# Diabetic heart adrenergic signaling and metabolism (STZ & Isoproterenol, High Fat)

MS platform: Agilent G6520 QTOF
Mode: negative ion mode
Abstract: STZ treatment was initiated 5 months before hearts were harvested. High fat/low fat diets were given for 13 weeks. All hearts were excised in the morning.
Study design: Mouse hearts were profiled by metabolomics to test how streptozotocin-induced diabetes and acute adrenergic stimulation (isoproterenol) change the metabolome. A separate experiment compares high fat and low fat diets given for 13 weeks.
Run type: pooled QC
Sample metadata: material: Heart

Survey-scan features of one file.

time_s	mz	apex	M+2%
117	653.277	2.1e3	-
117	564.514	2.0e3	-
117	574.291	1.9e3	-
117	495.221	1.8e3	-
117	509.238	1.7e3	-
117	596.283	1.6e3	-
117	523.262	1.5e3	-
117	485.266	1.3e3	-
117	324.274	1.2e3	-
117	537.253	1.1e3	-
117	243.174	1.1e3	-
118	553.295	3.5e3	-
118	504.288	3.4e3	-
118	541.342	3.4e3	-
118	585.323	3.2e3	-
118	157.113	2.8e3	-
118	297.226	2.4e3	-
118	326.290	2.0e3	-
118	508.311	1.7e3	-
118	465.294	1.6e3	-
118	297.112	1.6e3	-
118	453.275	1.4e3	-
118	545.268	1.4e3	-
118	662.261	1.2e3	-
118	241.188	1.2e3	-
118	319.120	1.1e3	-
118	509.322	1.1e3	-
118	893.576	9.7e2	-
118	420.261	9.2e2	-
118	665.488	9.1e2	-
119	242.164	3.6e3	-
119	287.147	2.7e3	-
119	550.290	2.0e3	-
119	441.260	2.0e3	-
119	443.314	2.0e3	-
119	60.989	1.5e3	-
119	698.513	1.3e3	-
119	455.293	1.2e3	-
119	241.073	1.2e3	-
119	652.547	1.1e3	-
119	511.293	1.0e3	-
119	239.151	8.9e2	-
119	217.107	8.6e2	-
120	667.292	4.1e3	-
120	711.281	3.6e3	-
120	551.307	3.1e3	-
120	341.196	2.0e3	-
120	419.259	1.9e3	-
120	308.274	1.9e3	-
120	122.036	1.8e3	-
120	794.547	1.8e3	-
120	434.223	1.7e3	-
120	560.305	1.3e3	-
120	243.169	1.0e3	-
120	357.917	9.4e2	-
120	793.281	8.6e2	-
121	253.204	4.5e3	-
121	277.201	3.7e3	-
121	239.225	2.9e3	-
121	298.257	1.9e3	-
121	892.572	1.6e3	-
121	322.259	1.5e3	-
121	251.190	1.3e3	-
121	489.210	1.3e3	-
121	460.306	9.2e2	-
121	705.967	8.4e2	-
122	307.249	4.0e3	-
122	310.263	3.5e3	-
122	265.096	3.3e3	-
122	168.056	2.6e3	-
122	295.225	2.0e3	-
122	660.238	1.9e3	-
122	418.268	1.7e3	-
122	289.128	1.6e3	-
122	668.547	1.5e3	-
122	600.301	1.4e3	-
122	553.187	1.3e3	-
122	394.246	1.2e3	-
122	115.033	1.0e3	-
123	144.037	2.8e3	-
123	817.611	2.3e3	-
123	443.307	2.0e3	-
123	213.114	1.9e3	-
123	683.554	1.8e3	-
123	600.214	1.7e3	-
123	343.210	1.6e3	-
123	402.288	1.6e3	-
123	149.051	1.6e3	-
123	467.179	1.6e3	-
123	366.318	1.5e3	-
123	479.161	1.4e3	-
123	645.575	1.4e3	-
123	170.018	1.2e3	-
123	450.167	9.1e2	-
123	896.585	8.4e2	-
124	311.223	4.3e3	-
124	227.188	3.4e3	-
124	163.051	2.3e3	-
124	345.265	1.8e3	-
124	205.147	1.2e3	-
124	145.041	1.2e3	-
124	343.299	1.2e3	-
124	265.239	1.1e3	-
125	299.028	1.4e3	-
125	85.023	1.4e3	-
125	673.502	1.3e3	-
125	632.568	1.3e3	-
125	485.273	1.2e3	-
125	385.162	1.2e3	-
126	311.278	4.2e3	-
126	263.102	2.1e3	-
126	553.177	1.2e3	-
126	60.013	9.0e2	-
127	646.588	4.4e3	-
127	644.570	3.1e3	-
127	599.209	2.8e3	-
127	193.062	2.2e3	-
127	123.004	2.0e3	-
127	134.040	1.6e3	-
128	149.000	3.6e3	-
128	371.050	3.4e3	-
128	285.085	3.4e3	-
128	706.605	2.9e3	-
128	634.588	2.8e3	-
128	473.362	2.7e3	-
128	648.601	2.6e3	-
128	699.496	2.5e3	-
128	403.288	2.5e3	-
128	402.303	2.0e3	-
128	694.606	1.9e3	-
128	91.016	1.9e3	-
128	708.614	1.8e3	-
128	166.031	1.7e3	-
128	707.581	1.6e3	-
128	112.043	1.6e3	-
128	359.100	1.5e3	-
128	477.331	1.5e3	-
128	715.566	1.2e3	-
129	751.531	1.7e3	-
130	449.154	4.6e3	-
130	796.556	4.2e3	-
130	776.527	3.8e3	-
130	821.589	3.7e3	-
130	222.086	2.6e3	-
130	108.989	2.5e3	-
130	778.542	2.3e3	-
130	748.501	2.3e3	-
130	804.534	1.7e3	-
130	736.503	1.3e3	-
130	762.519	1.3e3	-
130	746.502	1.2e3	-
130	269.041	1.2e3	-
130	424.125	1.1e3	-
131	868.533	4.5e3	-
131	365.229	4.2e3	-
131	872.559	4.0e3	-
131	845.598	4.0e3	76
131	820.575	3.9e3	-
131	419.273	3.6e3	-
131	870.538	3.3e3	-
131	896.564	2.7e3	-
131	744.531	2.7e3	-
131	421.281	2.5e3	-
131	260.059	2.4e3	-
131	834.556	2.4e3	-
131	806.548	1.8e3	-
131	302.051	1.7e3	-
131	898.568	1.7e3	-
131	447.305	1.7e3	-
131	835.579	1.4e3	-
131	836.565	1.3e3	-
131	605.466	9.9e2	-
132	602.501	3.8e3	-
132	587.302	3.1e3	62
132	669.543	2.6e3	-
132	753.522	2.5e3	-
132	874.564	2.0e3	-
132	447.308	1.9e3	-
132	802.547	1.6e3	76
132	515.309	1.6e3	-
132	797.544	1.5e3	-
132	832.602	1.4e3	-
132	1009.709	1.2e3	-
132	696.569	1.0e3	-
132	1007.697	9.8e2	-
132	316.081	9.4e2	-
132	808.569	9.3e2	-
133	689.471	3.8e3	49
133	513.314	3.3e3	-
133	687.562	3.1e3	-
133	1165.218	2.7e3	60
133	709.525	2.0e3	-
133	752.539	1.5e3	-
133	441.244	1.4e3	-
133	674.555	1.2e3	-
133	715.480	1.2e3	-
133	613.395	1.1e3	-
133	423.286	1.1e3	-
133	229.037	1.0e3	-
133	591.301	9.9e2	-
